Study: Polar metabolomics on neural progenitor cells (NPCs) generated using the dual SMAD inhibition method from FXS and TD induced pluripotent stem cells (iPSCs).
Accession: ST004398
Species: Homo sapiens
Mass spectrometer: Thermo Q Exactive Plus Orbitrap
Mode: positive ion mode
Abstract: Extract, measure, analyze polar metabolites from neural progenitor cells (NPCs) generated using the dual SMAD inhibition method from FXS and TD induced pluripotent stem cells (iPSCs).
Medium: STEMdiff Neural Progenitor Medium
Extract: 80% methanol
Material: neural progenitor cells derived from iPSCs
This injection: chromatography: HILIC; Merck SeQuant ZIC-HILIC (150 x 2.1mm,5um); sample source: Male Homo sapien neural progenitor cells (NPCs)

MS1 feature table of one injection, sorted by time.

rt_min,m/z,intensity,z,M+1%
14.24,268.211,3.6e4,-,-
14.27,201.972,1.9e5,-,-
14.27,142.142,4.0e4,-,-
14.29,205.004,6.6e4,-,-
14.29,398.232,4.4e4,-,-
14.29,225.148,4.2e4,-,-
14.31,181.097,5.5e4,-,-
14.31,121.076,3.9e4,-,-
14.34,197.008,6.5e4,-,-
14.34,236.149,4.6e4,-,-
14.34,187.097,4.5e4,-,-
14.34,180.044,4.4e4,-,-
14.34,160.133,3.8e4,-,-
14.36,142.061,6.1e4,-,-
14.36,167.118,5.3e4,-,-
14.36,296.926,4.9e4,-,-
14.36,142.052,4.7e4,-,-
14.36,161.082,4.6e4,-,-
14.36,163.033,4.5e4,-,-
14.36,273.960,4.4e4,-,-
14.39,123.117,4.7e4,-,-
14.41,178.097,4.7e4,-,-
14.41,257.967,4.5e4,-,-
14.41,211.169,4.3e4,-,-
14.41,251.164,3.8e4,-,-
14.41,226.904,3.5e4,-,-
14.43,258.170,4.4e4,-,-
14.43,254.175,4.3e4,-,-
14.43,133.086,3.4e4,-,-
14.46,201.112,3.5e4,-,-
14.48,186.222,6.0e4,-,-
14.48,182.117,5.6e4,-,-
14.48,165.070,5.2e4,-,-
14.48,176.092,4.8e4,-,-
14.48,123.060,4.6e4,-,-
14.48,171.157,4.6e4,-,-
14.48,199.096,4.4e4,-,-
14.48,199.133,4.3e4,-,-
14.48,91.095,4.1e4,-,-
14.51,165.077,6.7e4,-,-
14.53,162.076,5.9e4,-,-
14.53,123.092,4.6e4,-,-
14.53,139.098,4.1e4,-,-
14.55,85.040,5.2e4,-,-
14.55,436.341,4.4e4,-,-
14.55,83.050,4.3e4,-,-
14.55,193.143,4.0e4,-,-
14.58,285.200,4.4e4,-,-
14.58,88.095,4.2e4,-,-
14.58,223.154,4.0e4,-,-
14.58,325.143,3.8e4,-,-
14.60,111.081,4.2e4,-,-
14.63,257.152,5.3e4,-,-
14.63,233.967,4.3e4,-,-
14.63,115.054,4.2e4,-,-
14.63,137.107,3.5e4,-,-
14.65,389.345,5.6e4,-,-
14.65,209.117,4.7e4,-,-
14.65,232.169,4.6e4,-,-
14.65,171.138,4.1e4,-,-
14.65,284.294,4.1e4,-,-
14.67,214.099,4.7e4,-,-
14.67,175.112,3.5e4,-,-
14.67,377.926,3.2e4,-,-
14.70,315.272,4.7e4,-,-
14.70,129.070,4.0e4,-,-
14.72,185.154,4.9e4,-,-
14.72,378.900,4.9e4,-,-
14.72,202.144,4.6e4,-,-
14.72,155.982,4.2e4,-,-
14.72,196.126,3.5e4,-,-
14.75,239.932,4.3e4,-,-
14.75,246.170,4.1e4,-,-
14.75,227.164,3.9e4,-,-
14.75,227.127,3.8e4,-,-
14.77,153.066,5.1e4,-,-
14.77,166.123,5.1e4,-,-
14.77,164.107,4.6e4,-,-
14.79,313.175,3.4e4,-,-
14.79,225.148,3.3e4,-,-
14.82,198.124,4.3e4,-,-
14.82,151.112,3.9e4,-,-
14.82,208.169,3.7e4,-,-
14.82,194.126,3.6e4,-,-
14.82,123.060,3.6e4,-,-
14.84,255.232,4.5e4,-,-
14.87,165.070,4.7e4,-,-
14.87,186.008,4.3e4,-,-
14.87,161.082,4.2e4,-,-
14.87,115.050,3.8e4,-,-
14.87,251.070,2.9e4,-,-
14.89,183.149,4.4e4,-,-
14.89,171.157,4.1e4,-,-
14.91,219.989,4.3e4,-,-
14.94,239.106,2.8e5,-,-
14.94,204.123,5.8e4,-,-
14.94,238.180,4.7e4,-,-
14.94,181.097,4.4e4,-,-
14.94,176.092,4.4e4,-,-
14.94,284.294,4.1e4,-,-
